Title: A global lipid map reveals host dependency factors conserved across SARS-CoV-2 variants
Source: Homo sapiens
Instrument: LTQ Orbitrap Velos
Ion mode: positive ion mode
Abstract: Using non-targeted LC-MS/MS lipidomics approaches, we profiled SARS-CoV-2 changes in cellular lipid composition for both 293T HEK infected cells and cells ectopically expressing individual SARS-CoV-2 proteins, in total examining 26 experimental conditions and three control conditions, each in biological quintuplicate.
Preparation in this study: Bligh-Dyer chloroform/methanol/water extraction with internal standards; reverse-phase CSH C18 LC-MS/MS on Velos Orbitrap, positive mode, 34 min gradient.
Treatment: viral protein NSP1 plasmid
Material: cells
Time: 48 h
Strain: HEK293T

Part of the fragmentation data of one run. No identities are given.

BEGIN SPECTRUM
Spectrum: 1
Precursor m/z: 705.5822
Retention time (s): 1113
#m/z|Intensität
184.074|100.0
185.077|29.6
186.078|12.0
184.094|2.4
END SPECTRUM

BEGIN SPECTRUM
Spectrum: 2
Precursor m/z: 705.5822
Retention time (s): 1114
#m/z|Intensität
184.076|100.0
185.092|28.5
687.709|15.9
186.095|11.6
END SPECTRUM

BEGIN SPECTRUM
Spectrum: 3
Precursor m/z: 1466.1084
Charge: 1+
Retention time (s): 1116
#m/z|Intensität
733.631|100.0
732.582|58.8
734.627|50.2
747.638|13.1
746.650|8.3
748.621|6.5
916.655|5.7
917.657|4.4
1407.279|4.1
915.676|2.9
END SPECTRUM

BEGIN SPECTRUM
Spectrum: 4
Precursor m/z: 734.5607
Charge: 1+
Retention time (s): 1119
#m/z|Intensität
184.081|100.0
185.059|26.4
186.082|10.6
END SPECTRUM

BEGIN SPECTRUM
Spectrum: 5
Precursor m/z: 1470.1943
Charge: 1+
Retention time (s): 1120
#m/z|Intensität
916.690|100.0
915.776|94.1
732.592|88.6
733.591|78.1
738.736|59.1
739.713|55.0
915.008|15.1
747.656|11.1
746.643|7.8
737.746|5.1
752.898|3.1
1412.129|3.1
721.712|2.9
753.841|2.4
END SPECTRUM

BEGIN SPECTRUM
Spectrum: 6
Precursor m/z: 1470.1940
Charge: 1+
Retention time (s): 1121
#m/z|Intensität
915.580|100.0
732.587|78.2
738.628|57.5
746.578|8.5
916.710|2.6
720.729|2.6
921.783|2.4
733.613|2.4
752.812|2.3
END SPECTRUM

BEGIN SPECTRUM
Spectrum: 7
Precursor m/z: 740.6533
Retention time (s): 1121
#m/z|Intensität
184.074|100.0
185.077|24.1
186.078|10.9
END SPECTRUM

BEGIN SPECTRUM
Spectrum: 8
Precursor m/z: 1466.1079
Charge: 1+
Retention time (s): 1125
#m/z|Intensität
733.632|100.0
732.662|56.4
734.628|49.9
747.635|9.7
746.606|9.4
748.668|8.7
1407.146|5.2
916.709|4.8
732.029|3.9
917.688|3.7
915.918|2.7
END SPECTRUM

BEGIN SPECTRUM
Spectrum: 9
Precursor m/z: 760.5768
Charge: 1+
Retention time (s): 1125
#m/z|Intensität
184.074|100.0
577.564|28.3
185.077|21.8
701.557|12.1
186.078|7.9
146.982|4.0
END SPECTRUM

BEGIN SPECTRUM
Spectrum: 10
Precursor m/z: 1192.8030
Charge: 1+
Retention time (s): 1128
#m/z|Intensität
1063.430|100.0
1007.502|85.5
1119.602|63.3
1045.785|52.5
1101.637|48.7
989.670|48.2
1118.749|36.0
1006.579|27.2
785.549|23.3
897.622|23.2
841.719|23.0
899.741|18.0
745.337|16.8
839.405|14.5
END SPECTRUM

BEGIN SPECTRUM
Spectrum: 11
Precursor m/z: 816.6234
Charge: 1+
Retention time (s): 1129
#m/z|Intensität
758.586|100.0
631.646|18.5
675.658|10.1
629.712|4.8
799.660|3.3
756.503|3.0
184.089|2.3
END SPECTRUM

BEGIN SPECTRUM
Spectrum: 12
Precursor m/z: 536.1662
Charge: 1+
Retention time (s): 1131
#m/z|Intensität
299.063|100.0
415.038|44.8
149.045|36.5
281.052|34.9
167.056|20.7
344.978|18.4
359.030|17.0
223.065|9.7
239.096|7.6
221.085|7.0
341.019|4.8
91.058|3.5
225.044|3.1
503.109|2.9
END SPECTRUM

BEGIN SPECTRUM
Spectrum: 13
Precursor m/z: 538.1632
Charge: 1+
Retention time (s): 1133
#m/z|Intensität
521.039|100.0
505.120|51.0
283.059|18.9
281.063|14.2
282.067|7.5
504.243|5.5
519.489|2.5
521.688|2.2
END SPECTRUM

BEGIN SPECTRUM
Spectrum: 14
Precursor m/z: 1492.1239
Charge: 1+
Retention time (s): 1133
#m/z|Intensität
733.603|100.0
759.610|95.0
758.592|66.4
732.531|65.0
760.596|42.9
734.599|40.1
773.698|16.3
747.674|11.5
772.656|10.1
1433.280|8.7
774.641|8.0
748.726|7.2
746.635|6.7
916.718|6.0
END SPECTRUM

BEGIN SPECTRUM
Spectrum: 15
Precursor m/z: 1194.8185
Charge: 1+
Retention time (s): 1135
#m/z|Intensität
784.944|100.0
841.093|91.0
729.267|68.3
731.548|62.6
897.152|47.7
675.468|43.8
619.398|26.0
563.362|22.5
899.609|12.6
787.574|12.1
728.066|11.4
843.636|11.3
839.522|9.9
953.362|9.5
END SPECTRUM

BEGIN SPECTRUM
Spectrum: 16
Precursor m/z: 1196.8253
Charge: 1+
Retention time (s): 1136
#m/z|Intensität
842.319|100.0
786.304|83.3
732.452|73.3
730.254|69.4
841.059|67.8
898.260|67.4
729.247|65.0
785.464|61.3
731.389|55.7
676.393|43.0
784.682|40.0
787.330|35.1
675.346|33.3
843.374|33.2
END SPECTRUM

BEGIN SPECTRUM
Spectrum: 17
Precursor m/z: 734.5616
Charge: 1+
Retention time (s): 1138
#m/z|Intensität
184.100|100.0
185.108|27.4
186.092|11.7
END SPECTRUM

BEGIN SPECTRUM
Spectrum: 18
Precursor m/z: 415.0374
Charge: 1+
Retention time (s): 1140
#m/z|Intensität
327.022|100.0
249.171|65.1
107.091|65.0
159.195|42.2
201.215|32.9
397.485|26.2
309.233|25.6
161.166|20.1
231.256|19.0
297.265|19.0
219.195|18.1
399.152|14.3
119.093|14.2
213.154|9.3
END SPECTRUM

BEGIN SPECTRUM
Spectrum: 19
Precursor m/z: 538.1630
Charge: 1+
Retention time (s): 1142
#m/z|Intensität
301.060|100.0
417.036|74.0
299.062|69.4
149.045|52.6
283.049|33.3
300.063|32.4
167.056|28.3
281.051|27.7
346.975|27.3
361.028|21.4
151.042|14.0
282.052|11.8
416.039|10.6
169.052|10.3
END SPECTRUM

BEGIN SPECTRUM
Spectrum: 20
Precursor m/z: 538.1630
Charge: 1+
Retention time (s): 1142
#m/z|Intensität
521.151|100.0
505.093|56.1
283.085|19.3
281.128|13.2
282.094|9.7
520.031|6.2
521.940|2.6
END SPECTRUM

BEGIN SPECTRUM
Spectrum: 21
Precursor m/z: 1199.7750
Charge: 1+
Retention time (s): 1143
#m/z|Intensität
921.628|100.0
922.643|50.2
900.705|13.2
899.784|12.8
844.487|11.6
732.413|11.3
787.383|11.2
733.451|10.9
789.298|8.9
788.267|8.2
734.496|8.2
843.551|7.8
899.087|6.9
845.536|6.4
END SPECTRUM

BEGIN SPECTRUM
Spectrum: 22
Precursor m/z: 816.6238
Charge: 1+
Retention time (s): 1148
#m/z|Intensität
758.618|100.0
631.619|88.1
757.721|10.9
675.738|9.3
734.506|6.1
630.666|4.3
674.969|3.2
756.634|3.1
799.668|2.1
END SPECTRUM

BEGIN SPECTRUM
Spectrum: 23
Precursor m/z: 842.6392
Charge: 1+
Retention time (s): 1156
#m/z|Intensität
784.588|100.0
657.674|17.8
783.574|10.7
782.639|6.2
701.635|5.1
785.254|4.6
760.664|3.9
656.767|3.8
184.081|3.4
END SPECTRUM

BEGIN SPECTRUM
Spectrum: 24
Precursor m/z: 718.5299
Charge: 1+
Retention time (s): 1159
#m/z|Intensität
577.557|100.0
576.661|19.5
575.533|11.9
END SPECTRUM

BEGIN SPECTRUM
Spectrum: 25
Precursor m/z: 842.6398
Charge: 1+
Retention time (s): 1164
#m/z|Intensität
659.503|100.0
184.074|73.3
146.982|54.1
760.487|33.4
637.519|22.7
783.495|15.9
701.554|9.1
657.582|8.0
760.281|4.8
574.487|4.4
95.086|3.8
105.070|3.7
734.799|3.7
210.066|3.7
END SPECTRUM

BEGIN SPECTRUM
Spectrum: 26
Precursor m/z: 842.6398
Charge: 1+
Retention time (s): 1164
#m/z|Intensität
783.562|100.0
784.659|67.5
701.592|46.2
657.636|26.0
659.583|19.0
782.955|17.7
760.593|15.1
656.724|4.3
560.406|3.1
655.623|3.0
184.102|2.9
781.941|2.7
741.640|2.1
END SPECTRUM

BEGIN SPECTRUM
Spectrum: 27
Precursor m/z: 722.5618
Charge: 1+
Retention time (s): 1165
#m/z|Intensität
184.074|100.0
185.077|27.0
186.078|11.1
722.557|8.1
184.053|2.6
END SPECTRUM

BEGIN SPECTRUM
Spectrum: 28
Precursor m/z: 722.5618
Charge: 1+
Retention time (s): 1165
#m/z|Intensität
184.054|100.0
185.062|30.6
186.059|15.5
598.638|10.2
705.650|3.8
END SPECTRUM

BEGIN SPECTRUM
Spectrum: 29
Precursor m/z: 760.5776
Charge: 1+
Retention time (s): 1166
#m/z|Intensität
184.074|100.0
185.077|23.0
186.078|9.1
END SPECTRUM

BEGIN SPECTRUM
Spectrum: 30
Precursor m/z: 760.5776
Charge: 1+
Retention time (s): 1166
#m/z|Intensität
184.028|100.0
185.009|25.3
186.027|8.3
701.630|5.1
478.227|2.1
END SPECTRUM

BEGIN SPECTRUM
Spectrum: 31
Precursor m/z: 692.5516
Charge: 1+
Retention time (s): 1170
#m/z|Intensität
184.074|100.0
185.078|21.7
692.557|12.5
186.078|9.8
END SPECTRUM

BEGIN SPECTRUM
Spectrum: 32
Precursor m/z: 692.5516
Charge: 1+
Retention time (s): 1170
#m/z|Intensität
184.070|100.0
185.075|30.1
186.128|11.1
551.627|4.1
451.474|2.7
END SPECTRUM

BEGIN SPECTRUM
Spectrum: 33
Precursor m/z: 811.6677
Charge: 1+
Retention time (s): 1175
#m/z|Intensität
753.670|100.0
184.035|33.2
714.693|17.5
185.069|11.0
528.312|9.6
605.751|9.4
793.898|6.1
506.384|5.9
186.109|5.4
627.651|4.1
751.455|4.0
752.704|3.8
775.921|3.7
529.299|3.4
END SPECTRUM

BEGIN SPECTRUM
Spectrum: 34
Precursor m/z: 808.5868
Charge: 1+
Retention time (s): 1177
#m/z|Intensität
184.016|100.0
748.533|38.5
749.523|13.3
624.547|7.7
747.619|4.8
524.354|3.9
625.547|2.6
END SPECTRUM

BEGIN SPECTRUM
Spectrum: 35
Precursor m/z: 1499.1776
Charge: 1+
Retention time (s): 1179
#m/z|Intensität
746.516|100.0
753.589|92.0
760.549|14.8
767.535|13.6
752.688|9.4
1440.174|7.5
936.660|5.4
929.532|4.8
747.544|4.2
END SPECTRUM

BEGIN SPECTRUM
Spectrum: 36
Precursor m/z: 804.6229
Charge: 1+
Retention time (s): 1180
#m/z|Intensität
746.623|100.0
605.657|63.3
663.586|35.0
619.691|25.9
631.708|24.3
745.706|16.5
618.952|8.5
676.449|5.7
184.031|4.5
760.592|3.8
787.494|3.5
747.299|2.7
670.544|2.5
649.671|2.2
END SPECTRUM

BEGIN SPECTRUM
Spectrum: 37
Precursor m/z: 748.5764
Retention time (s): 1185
#m/z|Intensität
364.285|100.0
385.296|47.2
184.051|42.2
730.550|19.0
185.066|12.5
186.034|3.8
266.289|3.8
END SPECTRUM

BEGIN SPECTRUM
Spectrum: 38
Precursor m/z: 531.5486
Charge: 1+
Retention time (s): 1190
#m/z|Intensität
271.313|100.0
289.324|17.2
259.313|12.9
105.000|5.0
324.006|3.5
518.560|3.2
141.176|3.2
244.112|3.1
415.121|2.9
247.022|2.9
361.184|2.8
276.030|2.8
268.033|2.8
199.011|2.7
END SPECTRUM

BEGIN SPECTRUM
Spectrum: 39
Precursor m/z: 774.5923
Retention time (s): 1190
#m/z|Intensität
184.077|100.0
185.062|20.4
390.334|18.7
186.078|6.4
385.321|5.4
730.658|3.0
650.698|2.7
756.617|2.7
END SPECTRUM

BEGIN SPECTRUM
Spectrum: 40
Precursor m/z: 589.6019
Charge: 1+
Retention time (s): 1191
#m/z|Intensität
531.498|100.0
513.594|56.5
246.269|8.3
571.578|8.1
495.561|5.2
477.580|4.7
314.305|4.4
293.280|3.6
305.214|3.6
535.049|3.2
532.118|2.8
339.362|2.7
135.139|2.6
END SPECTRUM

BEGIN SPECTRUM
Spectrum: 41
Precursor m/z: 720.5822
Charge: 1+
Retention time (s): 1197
#m/z|Intensität
184.074|100.0
185.077|24.5
186.078|10.6
END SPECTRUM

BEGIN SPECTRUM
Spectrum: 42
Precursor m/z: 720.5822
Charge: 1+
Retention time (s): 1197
#m/z|Intensität
184.042|100.0
185.043|32.0
186.030|13.6
677.494|2.9
END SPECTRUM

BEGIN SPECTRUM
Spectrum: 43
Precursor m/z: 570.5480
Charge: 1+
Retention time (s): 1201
#m/z|Intensität
272.300|100.0
225.171|46.3
254.293|21.3
328.330|13.4
496.528|11.4
135.095|9.9
123.084|6.6
149.160|6.0
137.054|5.0
151.103|4.4
121.061|4.2
158.137|3.7
172.197|3.1
153.071|2.5
END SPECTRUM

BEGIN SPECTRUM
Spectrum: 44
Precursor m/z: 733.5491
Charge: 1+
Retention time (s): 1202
#m/z|Intensität
164.009|100.0
570.549|80.5
592.531|75.9
120.966|55.2
184.074|18.7
690.508|18.4
448.282|7.4
145.998|4.9
733.550|4.7
401.207|4.0
272.297|3.9
419.218|3.5
225.222|3.3
610.541|3.2
END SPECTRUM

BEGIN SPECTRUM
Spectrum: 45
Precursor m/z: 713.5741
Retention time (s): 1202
#m/z|Intensität
572.627|100.0
571.727|17.7
570.626|11.6
END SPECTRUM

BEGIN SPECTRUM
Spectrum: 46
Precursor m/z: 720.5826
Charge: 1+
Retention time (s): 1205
#m/z|Intensität
184.074|100.0
185.077|26.2
186.078|12.4
184.053|2.4
END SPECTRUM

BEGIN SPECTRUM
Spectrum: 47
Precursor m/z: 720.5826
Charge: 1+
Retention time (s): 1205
#m/z|Intensität
184.040|100.0
185.074|26.9
186.132|13.0
END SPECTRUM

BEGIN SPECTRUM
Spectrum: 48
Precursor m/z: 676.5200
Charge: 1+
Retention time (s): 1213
#m/z|Intensität
312.262|100.0
311.259|64.0
313.265|52.7
365.265|13.3
535.510|11.3
364.261|10.2
366.269|8.0
266.285|7.1
267.289|6.7
97.101|4.7
124.938|4.4
95.086|3.3
268.292|3.3
121.101|3.3
END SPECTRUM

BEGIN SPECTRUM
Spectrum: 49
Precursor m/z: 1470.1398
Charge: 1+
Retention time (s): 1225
#m/z|Intensität
735.663|100.0
734.624|62.5
736.650|55.3
749.663|14.6
748.689|8.9
750.736|8.8
918.685|7.6
1411.111|7.0
919.761|3.9
917.858|3.1
END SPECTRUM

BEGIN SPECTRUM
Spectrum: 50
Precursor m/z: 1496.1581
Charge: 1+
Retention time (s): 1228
#m/z|Intensität
735.590|100.0
761.608|98.1
760.573|69.8
762.663|67.0
734.594|64.4
736.615|54.1
775.645|16.7
749.635|13.0
748.538|11.5
1437.271|9.9
776.631|9.3
750.615|6.0
945.761|5.7
774.618|5.6
END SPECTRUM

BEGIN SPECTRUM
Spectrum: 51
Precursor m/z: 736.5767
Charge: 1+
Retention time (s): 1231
#m/z|Intensität
184.074|100.0
185.077|26.1
186.078|10.9
184.098|2.9
END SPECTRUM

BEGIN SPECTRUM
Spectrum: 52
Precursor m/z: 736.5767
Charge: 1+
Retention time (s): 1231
#m/z|Intensität
184.025|100.0
185.036|27.0
186.106|11.2
END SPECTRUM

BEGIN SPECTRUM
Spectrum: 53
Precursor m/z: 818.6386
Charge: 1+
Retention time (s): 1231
#m/z|Intensität
184.070|100.0
760.637|95.8
578.477|19.5
677.645|12.9
633.662|4.7
480.422|3.0
END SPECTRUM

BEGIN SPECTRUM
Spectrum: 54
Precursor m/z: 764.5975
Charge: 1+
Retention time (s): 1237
#m/z|Intensität
184.074|100.0
186.078|45.0
185.078|44.2
187.082|11.0
END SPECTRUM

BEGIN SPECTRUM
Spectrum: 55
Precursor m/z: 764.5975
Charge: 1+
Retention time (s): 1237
#m/z|Intensität
184.069|100.0
186.033|42.3
185.047|36.6
187.126|9.1
500.461|2.1
END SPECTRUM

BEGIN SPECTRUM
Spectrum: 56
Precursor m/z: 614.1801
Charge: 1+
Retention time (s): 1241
#m/z|Intensität
357.109|100.0
359.101|62.9
358.107|43.8
356.104|27.3
355.103|18.6
581.147|8.8
283.128|7.8
223.148|6.5
373.192|4.1
269.024|4.0
375.197|4.0
580.346|3.7
221.129|3.3
597.242|3.3
END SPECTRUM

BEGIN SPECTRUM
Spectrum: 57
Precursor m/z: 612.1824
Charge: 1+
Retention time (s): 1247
#m/z|Intensität
357.068|100.0
355.070|57.7
356.071|39.5
221.085|21.2
285.010|20.8
299.062|20.3
301.059|19.4
239.095|19.3
149.045|18.8
287.008|18.5
417.035|13.7
420.993|12.5
402.984|11.9
241.092|11.0
END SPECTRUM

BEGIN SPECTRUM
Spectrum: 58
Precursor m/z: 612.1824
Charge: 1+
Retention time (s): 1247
#m/z|Intensität
357.095|100.0
355.140|58.8
356.139|34.0
579.188|7.6
283.072|5.7
373.202|5.2
221.137|5.0
281.155|4.8
595.283|4.3
223.160|3.7
371.199|3.6
417.205|3.1
372.243|2.6
282.070|2.4
END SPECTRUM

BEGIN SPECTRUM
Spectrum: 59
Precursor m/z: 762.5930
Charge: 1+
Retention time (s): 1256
#m/z|Intensität
184.040|100.0
185.026|18.9
186.040|6.6
719.569|6.1
506.253|4.3
718.550|3.9
378.301|2.6
END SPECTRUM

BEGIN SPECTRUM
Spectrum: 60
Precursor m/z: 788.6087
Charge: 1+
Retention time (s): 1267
#m/z|Intensität
184.041|100.0
185.053|23.0
186.048|5.5
506.346|5.0
END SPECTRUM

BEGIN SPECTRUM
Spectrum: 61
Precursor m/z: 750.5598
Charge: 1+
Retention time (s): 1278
#m/z|Intensität
184.074|100.0
185.078|22.2
186.078|7.8
146.982|3.1
END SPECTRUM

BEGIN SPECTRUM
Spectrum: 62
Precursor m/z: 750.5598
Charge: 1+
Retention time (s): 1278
#m/z|Intensität
184.060|100.0
706.466|36.0
626.565|22.2
185.080|20.8
707.631|19.5
663.460|18.5
392.295|17.6
625.605|15.5
364.328|9.5
359.286|5.3
186.119|4.4
387.417|4.4
732.775|4.4
609.722|4.4
END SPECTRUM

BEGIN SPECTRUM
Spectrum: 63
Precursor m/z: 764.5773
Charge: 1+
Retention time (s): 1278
#m/z|Intensität
378.289|100.0
387.307|55.4
404.299|17.3
746.580|15.4
361.290|4.7
663.523|2.9
623.691|2.6
END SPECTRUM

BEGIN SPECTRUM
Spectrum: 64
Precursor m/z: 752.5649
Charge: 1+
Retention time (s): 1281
#m/z|Intensität
390.305|100.0
364.295|38.5
363.312|36.8
611.549|35.4
389.300|24.9
734.594|17.6
693.513|4.8
708.617|2.9
183.967|2.3
END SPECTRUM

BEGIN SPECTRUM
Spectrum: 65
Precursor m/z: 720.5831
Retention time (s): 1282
#m/z|Intensität
184.022|100.0
185.059|24.2
579.672|11.3
186.121|6.8
479.485|4.3
480.489|3.9
END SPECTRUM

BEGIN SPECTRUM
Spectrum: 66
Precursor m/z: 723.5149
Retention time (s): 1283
#m/z|Intensität
625.635|100.0
599.653|50.0
664.516|36.9
706.508|15.9
184.022|9.9
663.709|9.8
186.163|9.4
603.779|7.7
680.707|5.9
608.470|5.7
482.195|2.8
185.040|2.8
577.637|2.6
END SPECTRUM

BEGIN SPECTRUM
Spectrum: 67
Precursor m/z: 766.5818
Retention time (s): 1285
#m/z|Intensität
164.009|100.0
625.518|90.8
707.501|60.2
603.536|53.5
723.496|49.6
120.966|28.8
146.982|27.5
561.525|9.9
583.508|7.1
643.531|4.0
439.223|3.5
145.998|3.5
279.269|3.4
441.239|3.0
END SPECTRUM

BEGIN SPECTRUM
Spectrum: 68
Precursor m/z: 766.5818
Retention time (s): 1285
#m/z|Intensität
707.607|100.0
723.574|94.1
625.660|50.0
643.659|5.0
164.019|4.7
708.287|3.8
603.625|3.6
724.271|2.4
379.428|2.3
561.655|2.1
END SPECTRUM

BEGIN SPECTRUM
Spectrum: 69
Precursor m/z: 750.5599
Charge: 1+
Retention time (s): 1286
#m/z|Intensität
184.088|100.0
663.516|28.8
707.734|21.4
626.712|17.1
364.402|13.7
186.094|12.1
390.467|11.3
387.348|10.4
185.153|10.1
706.823|7.3
462.557|6.4
587.552|5.9
729.063|5.4
359.395|4.6
END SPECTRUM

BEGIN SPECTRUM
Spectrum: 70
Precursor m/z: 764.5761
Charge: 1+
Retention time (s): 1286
#m/z|Intensität
378.326|100.0
387.354|45.6
746.606|18.4
406.365|14.1
184.135|11.1
404.355|10.5
640.644|6.5
359.384|6.1
663.545|5.4
185.153|3.8
361.422|2.9
623.751|2.2
END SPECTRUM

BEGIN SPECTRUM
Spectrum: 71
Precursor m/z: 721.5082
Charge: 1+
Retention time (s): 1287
#m/z|Intensität
184.074|100.0
185.077|46.6
186.078|44.4
187.082|12.8
133.086|5.4
551.334|5.4
291.231|3.1
354.074|2.7
703.688|2.6
648.109|2.4
492.570|2.3
125.946|2.3
480.677|2.3
268.826|2.3
END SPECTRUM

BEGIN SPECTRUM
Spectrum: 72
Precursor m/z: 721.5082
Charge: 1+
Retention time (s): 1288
#m/z|Intensität
705.404|100.0
184.104|88.2
185.070|30.4
663.357|28.8
186.153|28.8
679.574|19.0
598.628|10.8
480.519|7.7
484.539|6.1
482.512|5.8
478.468|5.7
423.512|5.4
579.564|4.5
309.205|4.3
END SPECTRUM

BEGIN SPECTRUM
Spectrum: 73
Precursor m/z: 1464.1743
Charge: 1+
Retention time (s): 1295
#m/z|Intensität
720.602|100.0
744.661|55.3
734.631|10.3
758.637|10.2
927.652|7.9
743.997|7.1
903.659|4.3
1405.248|3.8
END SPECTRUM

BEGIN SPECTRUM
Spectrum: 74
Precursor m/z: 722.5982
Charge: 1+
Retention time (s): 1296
#m/z|Intensität
184.074|100.0
185.077|26.4
186.078|11.0
END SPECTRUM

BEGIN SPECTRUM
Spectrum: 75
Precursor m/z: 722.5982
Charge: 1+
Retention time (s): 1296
#m/z|Intensität
184.019|100.0
185.027|27.5
186.035|11.4
END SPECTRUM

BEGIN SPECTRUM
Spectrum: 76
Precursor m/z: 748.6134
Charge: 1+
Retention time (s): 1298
#m/z|Intensität
705.504|100.0
184.014|97.8
185.013|28.1
607.582|12.4
186.074|6.8
386.224|6.6
625.558|6.0
483.357|5.0
END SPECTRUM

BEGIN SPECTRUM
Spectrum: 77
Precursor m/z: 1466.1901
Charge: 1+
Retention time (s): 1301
#m/z|Intensität
746.584|100.0
720.597|87.4
760.625|15.9
734.622|14.8
929.661|7.2
903.631|6.7
1407.290|5.4
721.671|3.0
747.208|2.4
END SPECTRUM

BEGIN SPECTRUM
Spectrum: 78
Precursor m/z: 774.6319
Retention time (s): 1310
#m/z|Intensität
184.015|100.0
185.031|18.1
731.490|17.0
186.030|4.4
633.595|3.3
END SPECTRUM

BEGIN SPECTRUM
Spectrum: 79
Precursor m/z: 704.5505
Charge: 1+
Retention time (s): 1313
#m/z|Intensität
340.294|100.0
341.297|74.6
339.290|68.5
365.268|14.0
267.287|12.1
266.282|11.4
364.262|10.7
184.075|10.0
366.267|8.6
314.279|7.0
268.292|6.8
95.086|6.6
686.545|6.0
315.283|5.6
END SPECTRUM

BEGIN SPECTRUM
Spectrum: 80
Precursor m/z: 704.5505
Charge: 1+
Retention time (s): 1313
#m/z|Intensität
365.274|100.0
364.284|74.3
366.282|64.1
686.598|44.2
340.307|33.8
339.289|20.7
341.304|20.3
391.314|8.8
392.443|4.7
390.347|3.2
314.345|2.4
END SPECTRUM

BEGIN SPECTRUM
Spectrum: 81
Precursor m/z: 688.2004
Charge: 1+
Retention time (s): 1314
#m/z|Intensität
361.027|100.0
357.069|51.4
363.026|43.8
362.027|43.3
360.030|32.2
431.088|30.8
149.045|30.2
359.030|29.5
343.016|26.7
358.068|26.7
225.044|26.3
359.069|24.8
227.041|24.6
433.087|23.9
END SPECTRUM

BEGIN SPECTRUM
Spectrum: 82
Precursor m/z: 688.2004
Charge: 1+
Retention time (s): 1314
#m/z|Intensität
431.145|100.0
433.157|81.2
432.153|60.7
430.147|31.1
343.048|21.2
357.163|18.8
429.118|17.5
344.063|10.0
359.071|9.4
345.141|9.1
341.022|9.1
358.185|8.4
342.043|8.0
356.118|6.3
END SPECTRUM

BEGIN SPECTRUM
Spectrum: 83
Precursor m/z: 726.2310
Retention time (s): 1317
#m/z|Intensität
682.488|100.0
164.009|70.6
120.966|33.2
562.529|22.5
683.490|18.6
584.510|15.3
387.247|10.6
386.244|10.0
280.272|9.9
279.269|9.7
442.241|9.0
441.238|7.3
145.998|6.9
681.483|6.3
END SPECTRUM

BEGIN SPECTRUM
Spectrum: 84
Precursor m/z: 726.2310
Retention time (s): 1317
#m/z|Intensität
682.600|100.0
683.589|28.1
681.693|11.4
387.338|6.1
386.322|5.3
164.014|4.0
562.675|3.4
602.730|3.2
584.639|3.1
END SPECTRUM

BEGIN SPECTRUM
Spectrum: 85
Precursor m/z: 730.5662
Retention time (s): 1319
#m/z|Intensität
391.333|100.0
390.318|67.1
392.332|59.7
712.589|33.4
340.356|28.2
339.336|16.7
341.353|16.1
END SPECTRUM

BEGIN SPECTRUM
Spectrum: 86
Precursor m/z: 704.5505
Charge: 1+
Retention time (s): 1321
#m/z|Intensität
340.293|100.0
341.296|61.4
339.290|51.0
312.262|22.0
184.074|13.9
311.259|13.7
365.266|13.5
313.263|13.1
267.287|8.2
266.284|7.9
366.265|7.8
364.262|7.3
563.538|6.7
97.101|6.4
END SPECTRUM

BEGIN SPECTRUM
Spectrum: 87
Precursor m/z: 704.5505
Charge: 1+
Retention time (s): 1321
#m/z|Intensität
563.595|100.0
365.304|69.6
364.299|52.3
366.281|41.7
686.626|31.3
340.356|22.2
393.334|17.6
341.358|15.7
339.338|15.7
394.347|12.4
392.376|12.3
311.328|4.1
312.316|4.0
313.251|3.1
END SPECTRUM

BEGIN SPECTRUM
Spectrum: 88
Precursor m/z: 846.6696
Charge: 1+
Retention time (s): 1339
#m/z|Intensität
661.694|100.0
705.649|51.1
788.699|43.8
787.831|7.8
786.661|3.3
END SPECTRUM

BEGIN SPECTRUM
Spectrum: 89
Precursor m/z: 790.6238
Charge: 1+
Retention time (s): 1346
#m/z|Intensität
184.074|100.0
185.077|18.4
186.078|5.0
167.980|2.4
506.262|2.3
441.238|2.2
125.000|2.0
END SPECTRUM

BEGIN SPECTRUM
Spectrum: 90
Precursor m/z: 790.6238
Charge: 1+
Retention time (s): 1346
#m/z|Intensität
184.077|100.0
185.058|21.6
506.348|13.1
747.564|7.8
186.038|6.1
746.568|4.2
508.368|3.9
441.261|3.8
534.410|2.1
484.379|2.1
END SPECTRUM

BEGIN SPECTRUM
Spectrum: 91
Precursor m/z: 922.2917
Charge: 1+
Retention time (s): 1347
#m/z|Intensität
837.750|100.0
445.246|38.1
863.817|27.9
371.244|27.6
355.099|27.6
325.079|19.5
684.598|17.0
862.733|16.8
281.096|15.3
811.719|15.1
429.125|14.2
810.722|12.9
341.178|12.9
836.543|11.2
END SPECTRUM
